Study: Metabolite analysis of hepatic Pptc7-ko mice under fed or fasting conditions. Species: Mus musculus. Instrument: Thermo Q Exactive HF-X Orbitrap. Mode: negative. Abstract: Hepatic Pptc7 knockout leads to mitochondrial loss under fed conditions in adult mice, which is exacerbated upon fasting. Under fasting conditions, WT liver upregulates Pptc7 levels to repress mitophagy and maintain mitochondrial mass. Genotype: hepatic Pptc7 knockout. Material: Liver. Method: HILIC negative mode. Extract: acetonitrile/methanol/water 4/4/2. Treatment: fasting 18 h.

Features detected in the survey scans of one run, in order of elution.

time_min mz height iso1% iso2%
8.73 140.985 9.6e5 - -
8.73 141.126 6.0e5 - -
8.76 102.019 5.4e5 - -
8.77 85.003 1.0e6 - -
8.80 119.946 1.2e6 - -
8.81 234.975 9.8e5 - -
8.82 143.990 3.5e6 - -
8.82 124.006 9.2e5 - -
8.83 79.956 1.7e6 - -
8.83 99.008 1.1e6 - -
8.83 111.946 7.7e5 - -
8.85 85.003 1.1e6 - -
8.86 141.124 1.1e6 - -
8.88 305.023 1.6e6 - -
8.88 230.046 1.4e6 10 -
8.88 85.003 1.0e6 - -
8.89 217.048 8.9e5 8 35
8.90 283.028 2.5e6 17 -
8.90 244.067 1.1e6 10 -
8.90 160.061 8.6e5 - -
8.90 199.037 6.0e5 - -
8.91 181.071 3.3e6 8 -
8.92 141.123 2.1e6 - -
8.92 140.907 2.0e6 - -
8.92 147.079 1.0e6 - -
8.92 146.849 1.0e6 - -
8.92 317.976 5.4e5 - -
8.92 365.031 5.4e5 29 14
8.95 141.048 5.7e5 - -
8.97 79.956 9.3e5 - -
8.98 119.946 1.2e6 - -
8.99 141.046 8.6e5 - -
8.99 116.971 8.2e5 - -
9.00 224.962 2.6e6 - -
9.00 143.020 1.4e6 6 -
9.00 114.935 1.1e6 - -
9.03 114.935 1.1e6 - -
9.03 99.008 1.0e6 - -
9.04 381.009 1.3e6 12 -
9.04 387.026 5.2e5 - -
9.05 116.034 3.0e6 5 -
9.08 203.022 2.6e6 - -
9.08 113.023 7.4e5 - -
9.09 114.935 1.1e6 - -
9.09 119.946 1.1e6 - -
9.09 99.008 9.9e5 - -
9.10 359.014 1.1e6 20 -
9.10 219.007 5.3e5 - -
9.11 456.995 5.3e5 - -
9.12 134.046 9.6e5 - -
9.12 146.081 5.7e5 - -
9.13 140.986 9.5e5 - -
9.14 101.023 1.1e6 - -
9.15 141.048 6.0e5 - -
9.16 374.992 1.3e6 - -
9.17 116.034 2.3e6 6 -
9.17 202.026 2.1e6 - -
9.18 116.024 1.7e6 - -
9.18 136.990 9.8e5 - -
9.20 84.950 1.4e6 - -
9.20 79.956 7.4e5 - -
9.21 85.003 1.1e6 - -
9.22 120.037 1.2e6 - -
9.22 141.123 1.1e6 - -
9.22 102.019 8.2e5 - -
9.23 140.907 1.9e6 - -
9.23 75.008 1.7e6 - -
9.23 258.083 1.1e6 18 13
9.23 141.127 6.4e5 - -
9.23 356.064 5.9e5 - -
9.23 187.108 5.6e5 - -
9.24 296.135 2.7e6 11 -
9.24 274.061 2.3e6 11 -
9.24 99.008 1.0e6 - -
9.24 114.935 8.3e5 - -
9.24 212.059 7.8e5 - -
9.25 238.093 2.4e6 12 -
9.25 102.019 1.3e6 - -
9.25 244.056 6.7e5 - -
9.25 174.992 5.6e5 - -
9.25 102.055 5.2e5 - -
9.26 85.003 9.5e5 - -
9.26 165.033 9.4e5 - -
9.26 180.059 7.4e5 23 -
9.26 98.024 5.6e5 - -
9.26 240.080 5.2e5 23 -
9.28 152.995 1.8e6 - -
9.29 71.013 4.3e6 - -
9.30 131.034 8.5e5 - -
9.31 243.055 2.0e6 - -
9.31 85.028 1.1e6 6 -
9.31 308.098 9.5e5 11 -
9.31 220.995 9.4e5 - -
9.31 141.126 7.7e5 - -
9.32 222.134 3.0e6 10 -
9.32 143.034 2.1e6 8 -
9.32 378.241 5.5e5 19 -
9.33 161.045 3.8e6 7 -
9.33 101.023 3.5e6 - -
9.33 120.037 9.7e5 - -
